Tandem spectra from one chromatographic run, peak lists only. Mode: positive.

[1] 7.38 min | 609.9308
strong (>30%): 81.0325 117.0908 133.1025 135.0049 155.0862 215.1482 216.1484 218.1290 302.2075 329.2099 387.2829 393.3373 451.4206 487.3185 574.4111 591.4379 606.3391 607.4136

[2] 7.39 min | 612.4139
strong (>30%): 612.4178
weak (<5%): 133.0879 175.1336 215.1437 302.2193 351.7652 389.2602 400.6525 411.3707 429.2868 429.3609 595.4313 608.2271 609.4033 609.4621 609.8742 609.9436 610.4281

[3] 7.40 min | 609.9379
strong (>30%): 117.0902 131.0927 186.1219 215.1470 233.1744 298.8993 336.9318 351.2096 429.2964 517.7166 602.9346 606.3715 607.2995 607.4179 608.3894
medium (5-30%): 187.1238 239.1741 389.9882

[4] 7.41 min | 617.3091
strong (>30%): 337.1070 617.3087
medium (5-30%): 154.0557 158.9676 177.0260 269.1335 315.0931 365.1342 402.7506 515.2238 571.0490 602.0974 613.4272 613.9223 614.3652 614.4151 615.4224 615.5719

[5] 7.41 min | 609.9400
strong (>30%): 90.9794 117.0914 186.1069 215.1394 233.1936 244.1674 283.2631 318.1288 331.2201 336.9263 337.1066 389.2518 403.3031 404.9295 481.3271 594.5023 607.3820 607.4315

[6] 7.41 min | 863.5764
strong (>30%): 863.5750
medium (5-30%): 226.9536 258.9513 261.1475 296.8228 299.1618 311.1946 384.8509 388.8423 412.3334 467.3514 518.2387 775.5309 804.8923 821.5424 859.5608 861.4492 861.5846

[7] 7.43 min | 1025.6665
strong (>30%): 1025.6639
medium (5-30%): 226.9654 245.1262 337.1075 373.1953 626.8328 979.6513 1017.1295
weak (<5%): 117.0666 195.0963 261.1657 416.2283 420.8828 538.7980 858.9238 889.8146 937.4060 1022.5778

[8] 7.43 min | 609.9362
strong (>30%): 81.0303 115.0718 133.1035 142.9495 175.1360 200.9511 200.9688 234.1533 267.1700 280.1206 281.2542 416.3283 443.2350 601.4269 607.3517 607.4166 607.6703 608.2614

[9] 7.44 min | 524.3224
strong (>30%): 524.3264
medium (5-30%): 87.0445 145.0865 163.1408 171.0415 189.1445 221.0286 479.3170 481.3593 509.3968 521.3329
weak (<5%): 128.9553 193.1190 218.9275 226.1137 283.2580 457.9763 476.8727

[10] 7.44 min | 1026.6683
strong (>30%): 1026.6682
medium (5-30%): 128.9589 164.9343 169.1091 365.1425 453.7193 456.2774 534.9706 561.3497 706.4366 749.5250 979.5988 979.6576 1022.7234 1023.1406 1024.0139
weak (<5%): 605.4755 694.4692

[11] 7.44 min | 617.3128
strong (>30%): 613.9368 615.4335 617.3111
medium (5-30%): 158.9740 269.1398 287.8661 293.0261 317.1703 321.1796 337.1118 354.8831 366.1376 582.3831 586.3777 613.4285 613.8726 614.3588 614.4496

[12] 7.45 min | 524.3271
strong (>30%): 524.3265
medium (5-30%): 87.0423 139.1129 180.0978 193.1211 204.9245 224.0650 226.9510 239.0688 298.2798 484.3501 488.9507 501.3256 514.7125 521.3420 522.3922 522.5915 522.8022

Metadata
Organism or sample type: Homo sapiens
Mass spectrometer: maXis
Study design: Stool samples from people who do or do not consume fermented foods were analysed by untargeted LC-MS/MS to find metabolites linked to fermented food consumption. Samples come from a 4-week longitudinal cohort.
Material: feces
Study: Danone fermentation study
